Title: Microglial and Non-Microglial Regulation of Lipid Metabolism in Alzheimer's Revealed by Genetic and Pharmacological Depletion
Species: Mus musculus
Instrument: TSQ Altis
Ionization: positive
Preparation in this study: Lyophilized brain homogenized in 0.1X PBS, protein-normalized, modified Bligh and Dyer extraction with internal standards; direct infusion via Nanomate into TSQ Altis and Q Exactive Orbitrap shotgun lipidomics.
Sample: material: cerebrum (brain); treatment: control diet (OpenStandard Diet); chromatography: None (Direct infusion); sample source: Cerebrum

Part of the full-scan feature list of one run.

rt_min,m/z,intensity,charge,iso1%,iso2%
0.87,614.9,1.6e5,-,-,-
0.87,567.3,1.6e5,-,-,-
0.87,569.6,1.2e5,-,-,-
0.89,611.6,1.6e5,-,-,-
0.89,506.0,1.0e5,-,-,-
0.90,602.7,2.0e5,-,-,-
0.90,663.3,1.8e5,-,-,-
0.90,532.5,1.5e5,-,-,-
0.92,641.5,2.0e5,-,-,-
0.92,994.7,2.0e5,-,-,-
0.92,637.4,1.7e5,-,-,-
0.92,638.3,1.7e5,-,-,-
0.94,593.5,2.1e5,-,-,-
0.94,618.7,1.7e5,-,-,-
0.94,655.8,1.5e5,-,-,-
0.94,570.2,1.5e5,-,-,-
0.94,583.7,1.2e5,-,-,-
0.95,991.5,2.0e5,-,-,-
0.95,918.0,2.0e5,-,-,-
0.95,666.4,1.8e5,-,-,-
0.95,657.1,1.7e5,-,-,-
0.95,645.2,1.6e5,-,-,-
0.95,511.0,1.4e5,-,-,-
0.97,975.8,2.1e5,-,-,-
0.97,986.4,2.1e5,-,-,-
0.97,926.1,2.0e5,-,-,-
0.99,928.2,2.0e5,-,-,-
0.99,621.8,1.9e5,-,-,-
0.99,909.8,1.9e5,-,-,-
0.99,649.5,1.8e5,-,-,-
0.99,662.9,1.4e5,-,-,-
1.00,619.3,2.1e5,-,-,-
1.00,617.4,2.1e5,-,-,-
1.00,981.3,2.0e5,-,-,-
1.00,638.9,1.8e5,-,-,-
1.00,642.7,1.4e5,-,-,-
1.00,618.5,1.4e5,-,-,-
5.02,707.0,2.2e5,-,-,-
5.02,707.8,1.8e5,-,-,-
5.02,949.9,1.7e5,-,-,-
5.02,606.4,1.2e5,-,-,-
5.04,716.0,2.0e5,-,-,-
5.05,600.9,1.9e5,-,-,-
5.05,957.1,1.8e5,-,-,-
5.05,937.8,1.7e5,-,-,-
5.05,941.0,1.5e5,-,-,-
5.05,643.8,1.3e5,-,-,-
5.05,608.6,8.0e4,-,-,-
5.06,616.2,1.6e5,-,-,-
5.06,603.0,1.4e5,-,-,-
5.08,632.0,1.8e5,-,-,-
5.08,952.9,1.8e5,-,-,-
5.08,662.4,1.6e5,-,-,-
5.08,650.7,1.2e5,-,-,-
5.08,612.3,7.6e4,-,-,-
5.09,908.2,2.0e5,1,74,-
5.09,629.1,1.9e5,-,-,-
5.10,958.4,2.1e5,-,-,-
5.10,936.3,2.0e5,-,-,-
5.10,607.0,9.6e4,-,-,-
5.12,957.5,2.0e5,-,-,-
5.12,639.5,1.6e5,-,-,-
5.12,714.1,1.2e5,-,-,-
5.13,628.0,9.7e4,-,-,-
5.14,967.5,1.9e5,-,-,-
5.14,877.3,1.8e5,-,-,-
5.14,654.0,1.8e5,-,-,-
5.14,605.2,1.6e5,-,-,-
5.14,861.0,1.6e5,-,-,-
5.14,642.2,1.4e5,-,-,-
5.16,995.4,2.0e5,-,-,-
5.17,865.0,2.1e5,-,-,-
5.17,980.2,2.0e5,-,-,-
5.17,934.3,1.8e5,-,-,-
5.17,881.9,1.8e5,-,-,-
5.17,976.3,1.8e5,-,-,-
5.17,666.5,1.7e5,-,-,-
5.17,678.5,1.7e5,-,-,-
5.17,874.0,1.7e5,-,-,-
5.17,635.8,1.2e5,-,-,-
5.17,643.3,1.2e5,-,-,-
5.18,616.9,1.2e5,-,-,-
5.20,618.1,1.4e5,-,-,-
5.20,956.0,1.0e5,-,-,-
5.21,933.8,2.1e5,-,-,-
5.21,971.9,2.1e5,-,-,-
5.21,728.7,2.0e5,-,-,-
5.21,944.1,2.0e5,-,-,-
5.21,945.9,1.9e5,-,-,-
5.21,919.3,1.6e5,-,-,-
5.21,612.2,1.0e5,-,-,-
5.22,647.4,2.1e5,-,-,-
5.22,600.4,1.9e5,-,-,-
5.22,994.8,1.8e5,-,-,-
5.22,618.6,1.7e5,-,-,-
5.22,658.0,1.5e5,-,-,-
5.22,660.1,1.5e5,-,-,-
5.22,636.1,1.4e5,-,-,-
5.22,606.0,1.3e5,-,-,-
5.22,893.2,1.2e5,-,-,-
5.24,641.4,2.0e5,-,-,-
5.24,940.1,1.8e5,-,-,-
5.24,638.3,1.3e5,-,-,-
5.24,612.5,1.1e5,-,-,-
5.25,970.1,1.8e5,-,-,-
5.25,636.7,1.4e5,-,-,-
5.25,606.9,8.7e4,-,-,-
5.26,998.8,2.1e5,-,-,-
5.26,718.1,1.9e5,-,-,-
5.26,677.7,1.7e5,-,-,-
5.28,720.0,2.1e5,-,-,-
5.28,729.1,2.1e5,-,-,-
5.28,941.3,2.0e5,1,93,-
5.28,604.9,1.2e5,-,-,-
5.28,684.9,1.2e5,-,-,-
5.28,633.1,1.0e5,-,-,-
5.29,992.2,1.8e5,-,-,-
5.29,960.0,1.7e5,-,-,-
5.29,962.2,1.6e5,-,-,-
5.30,977.6,2.2e5,-,-,-
5.32,948.7,2.0e5,-,-,-
5.32,950.1,1.8e5,-,-,-
5.32,657.0,1.3e5,-,-,-
5.33,678.0,1.7e5,-,-,-
5.33,685.8,1.4e5,-,-,-
5.34,615.2,2.0e5,-,-,-
5.34,938.2,1.9e5,-,-,-
5.34,649.0,1.6e5,1,60,-
5.34,610.7,1.4e5,-,-,-
5.36,944.8,2.1e5,-,-,-
5.36,937.7,2.1e5,-,-,-
5.36,997.4,2.1e5,-,-,-
5.36,630.5,2.1e5,-,-,-
5.36,917.0,2.1e5,-,-,-
5.36,661.5,1.8e5,-,-,-
5.36,603.2,1.7e5,-,-,-
5.36,613.0,1.5e5,-,-,-
5.37,986.0,2.0e5,-,-,-
5.37,957.8,1.8e5,-,-,-
5.37,656.5,1.7e5,-,-,-
5.37,635.3,1.4e5,-,-,-
5.38,963.5,2.0e5,-,-,-
5.38,998.9,2.0e5,-,-,-
5.38,934.3,2.0e5,-,-,-
5.38,927.1,1.5e5,-,-,-
5.38,616.6,1.2e5,-,-,-
5.38,672.4,1.2e5,-,-,-
5.40,986.5,2.1e5,-,-,-
5.40,993.0,2.0e5,-,-,-
5.40,929.2,1.8e5,-,-,-
5.40,955.5,1.7e5,-,-,-
5.40,928.1,1.7e5,-,-,-
5.40,644.2,1.5e5,-,-,-
5.41,976.0,2.2e5,-,-,-
5.41,994.7,2.1e5,-,-,-
5.41,956.7,1.8e5,-,-,-
5.41,667.9,1.8e5,-,-,-
5.41,617.4,1.7e5,-,-,-
5.41,646.8,1.5e5,-,-,-
5.41,600.8,1.4e5,-,-,-
5.41,664.9,1.3e5,-,-,-
5.42,979.0,1.8e5,-,-,-
5.44,941.4,2.1e5,-,-,-
5.44,909.2,2.1e5,-,-,-
5.44,949.0,1.8e5,-,-,-
5.44,922.1,1.6e5,-,-,-
5.44,658.4,1.6e5,-,-,-
5.44,622.4,1.6e5,-,-,-
5.44,637.4,1.5e5,-,-,-
5.44,703.8,1.4e5,-,-,-
5.45,964.4,2.0e5,-,-,-
5.45,660.6,1.6e5,-,-,-
5.45,642.4,1.5e5,-,-,-
5.45,661.8,1.4e5,-,-,-
5.45,612.8,1.3e5,-,-,-
5.45,607.8,1.2e5,-,-,-
5.46,706.0,2.0e5,-,-,-
5.46,952.3,1.9e5,-,-,-
5.46,901.3,1.7e5,-,-,-
5.46,606.4,1.6e5,-,-,-
5.48,963.1,1.9e5,-,-,-
5.48,648.9,1.8e5,-,-,-
5.48,617.7,1.7e5,-,-,-
5.48,611.5,1.6e5,-,-,-
5.49,973.4,2.1e5,-,-,-
5.49,995.7,2.1e5,-,-,-
5.50,989.0,2.0e5,-,-,-
5.50,953.1,1.9e5,-,-,-
5.50,672.4,1.8e5,-,-,-
5.50,659.2,1.7e5,-,-,-
5.50,634.4,1.7e5,-,-,-
5.50,661.1,1.6e5,-,-,-
5.50,638.4,1.5e5,-,-,-
5.50,625.9,1.5e5,-,-,-
5.50,721.8,1.4e5,-,-,-
5.50,686.7,1.3e5,-,-,-
5.50,602.7,1.3e5,-,-,-
5.50,626.6,1.2e5,-,-,-
5.50,608.4,1.0e5,-,-,-
5.52,893.2,2.2e5,-,-,-
